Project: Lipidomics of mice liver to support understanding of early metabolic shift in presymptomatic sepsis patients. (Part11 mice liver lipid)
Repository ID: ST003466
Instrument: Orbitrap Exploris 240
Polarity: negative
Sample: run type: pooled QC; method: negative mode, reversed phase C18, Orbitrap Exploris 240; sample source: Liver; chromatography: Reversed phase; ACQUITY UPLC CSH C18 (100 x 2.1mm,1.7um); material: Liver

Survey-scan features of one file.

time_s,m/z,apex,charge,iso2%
32,207.837,4.5e5,-,-
32,205.840,4.4e5,-,-
32,217.865,8.5e4,-,-
33,228.846,2.3e5,-,-
33,230.843,1.9e5,-,-
33,219.950,1.5e5,-,-
34,368.889,8.0e4,-,-
34,400.909,1.3e5,-,-
34,598.854,1.2e5,-,-
34,514.892,1.1e5,-,-
34,536.884,1.0e5,-,-
34,384.935,1.0e5,-,-
34,468.896,1.0e5,-,-
34,666.841,1.0e5,-,-
34,243.062,8.7e4,-,-
34,267.073,8.4e4,-,-
35,378.918,3.6e5,-,-
35,316.948,2.9e5,-,-
35,394.892,2.7e5,-,-
35,294.953,2.7e5,1,15
35,530.867,2.1e5,-,-
35,362.941,1.9e5,1,-
35,332.922,1.9e5,-,-
35,264.934,1.9e5,-,-
35,614.828,1.5e5,-,-
35,546.841,1.5e5,-,-
35,462.879,1.4e5,-,-
35,446.905,1.4e5,-,-
35,312.095,1.3e5,-,-
35,682.816,1.3e5,-,-
35,484.870,1.0e5,-,-
35,552.858,9.9e4,-,-
35,478.854,9.8e4,-,-
35,698.789,8.6e4,-,-
35,500.844,8.1e4,-,-
35,766.777,8.0e4,-,-
35,750.803,8.0e4,-,-
35,630.802,7.9e4,-,-
35,834.764,7.6e4,-,-
35,348.895,7.3e4,-,-
36,226.966,3.8e5,1,-
36,310.931,3.3e5,-,-
36,326.905,1.2e5,-,-
36,592.837,1.2e5,-,-
36,676.798,1.0e5,-,-
36,660.823,9.3e4,-,-
36,410.866,8.4e4,-,-
36,608.811,7.5e4,-,-
36,456.862,1.4e5,-,-
36,524.850,1.2e5,-,-
37,207.976,2.2e5,-,-
37,204.974,1.9e5,-,-
37,272.959,1.3e5,-,-
37,424.911,1.1e5,1,-
37,252.996,1.1e5,-,-
38,230.958,8.3e4,-,-
39,342.992,1.6e5,-,-
39,223.028,4.8e5,-,-
39,282.010,2.8e5,-,-
39,283.006,1.6e5,-,-
39,299.934,1.6e5,-,-
39,329.927,1.2e5,-,-
39,375.932,9.7e4,-,-
39,365.904,7.9e4,-,-
39,309.963,7.6e4,-,-
40,289.906,9.5e4,-,-
40,330.992,7.4e4,-,-
40,291.903,7.3e4,-,-
41,215.868,7.3e4,-,-
42,289.938,1.0e5,-,-
42,205.840,1.0e5,-,-
42,321.059,7.8e4,-,-
43,300.963,4.2e5,-,-
43,302.961,3.0e5,-,-
43,297.047,2.4e5,-,-
43,403.946,1.7e5,-,-
43,221.842,1.7e5,-,-
43,323.969,1.6e5,-,-
43,325.967,7.7e4,-,-
43,293.046,7.7e4,-,-
44,420.250,2.4e5,-,-
44,374.245,1.5e5,-,-
45,433.964,3.5e5,-,-
45,418.894,2.3e5,-,-
45,425.933,2.2e5,-,-
45,359.021,1.9e5,-,-
45,447.058,1.7e5,-,-
45,297.106,1.6e5,-,-
45,632.817,1.5e5,-,-
45,370.044,1.5e5,-,-
45,227.493,1.3e5,-,-
45,700.803,1.3e5,-,-
45,576.042,1.3e5,-,-
45,654.808,1.2e5,-,-
45,424.936,1.2e5,-,-
45,508.815,1.1e5,-,-
45,706.820,1.1e5,-,-
45,278.908,1.0e5,-,-
45,290.934,9.9e4,-,-
45,529.166,8.8e4,-,-
45,241.057,4.2e5,-,-
45,502.859,3.7e5,-,-
45,371.958,3.4e5,-,-
45,434.872,3.3e5,-,-
45,530.043,3.2e5,-,-
45,368.006,2.7e5,-,-
45,398.038,2.7e5,-,-
45,338.984,2.7e5,-,-
45,369.080,2.6e5,-,-
45,328.956,2.1e5,-,-
45,400.944,2.1e5,-,-
45,353.013,2.0e5,-,-
45,486.881,2.0e5,-,-
45,381.986,1.8e5,-,-
45,356.923,1.7e5,-,-
45,456.991,1.6e5,-,-
45,564.830,1.5e5,-,-
45,397.945,1.3e5,-,-
45,641.297,1.3e5,-,-
45,586.820,1.3e5,-,-
45,378.857,1.2e5,-,-
45,616.839,1.2e5,-,-
45,308.907,9.9e4,-,-
46,423.016,3.5e5,-,-
46,570.846,3.2e5,-,-
46,431.026,3.0e5,-,-
46,201.071,2.6e5,-,-
46,225.008,2.1e5,-,-
46,203.074,2.0e5,-,-
46,377.947,1.8e5,-,-
46,568.015,1.5e5,-,-
46,316.887,1.1e5,-,-
46,451.969,1.1e5,-,-
46,576.801,1.1e5,-,-
46,550.091,1.1e5,-,-
46,554.869,1.1e5,-,-
46,388.928,1.0e5,-,-
46,234.761,8.5e4,-,-
46,768.790,8.2e4,-,-
46,322.887,8.1e4,-,-
47,423.935,3.6e5,-,-
47,396.959,3.4e5,1,-
47,367.918,3.3e5,-,-
47,265.148,2.9e5,-,-
47,386.930,2.4e5,-,-
47,344.999,1.3e5,-,-
47,446.845,8.5e4,-,-
47,297.153,2.7e5,1,-
47,232.764,1.5e5,-,-
49,230.766,1.0e5,-,-
49,409.930,1.9e5,-,-
49,451.016,1.9e5,-,-
49,419.959,1.7e5,1,-
49,415.086,1.1e5,-,-
51,327.993,8.9e4,-,-
51,459.040,2.6e5,1,-
51,461.001,1.1e5,-,-
51,325.996,1.0e5,-,-
51,309.174,8.8e4,-,-
52,619.288,8.6e4,-,-
53,479.029,2.4e5,1,-
53,473.055,2.2e5,-,-
53,441.937,1.7e5,-,-
53,544.268,1.6e5,-,-
53,555.273,1.5e5,-,-
53,421.226,1.2e5,-,-
53,442.025,1.1e5,-,-
53,433.042,8.2e4,-,-
53,396.001,1.8e5,-,-
53,497.035,1.8e5,-,-
53,313.078,1.7e5,-,-
53,401.052,1.6e5,-,-
53,497.954,1.4e5,-,-
53,470.978,1.4e5,-,-
53,445.059,1.2e5,-,-
53,403.048,1.1e5,-,-
53,460.950,1.1e5,-,-
53,297.047,9.9e4,-,-
53,445.977,8.2e4,-,-
53,507.983,8.1e4,-,-
53,451.967,7.9e4,-,-
54,353.200,7.9e4,-,-
55,433.956,4.4e5,1,52
55,423.927,2.2e5,1,62
55,443.985,1.6e5,-,-
55,465.014,7.4e4,-,-
55,518.833,7.4e4,-,-
55,387.037,7.3e4,-,-
56,498.262,9.7e4,-,-
58,293.179,1.1e5,-,-
58,438.944,8.3e4,-,-
58,325.184,4.5e5,1,-
58,225.025,8.6e4,-,-
59,602.301,1.7e5,1,-
59,552.309,1.2e5,-,-
59,212.911,9.5e4,-,-
59,211.949,9.2e4,-,-
60,742.288,4.4e5,1,15
60,810.276,2.4e5,1,-
60,664.292,1.5e5,-,-
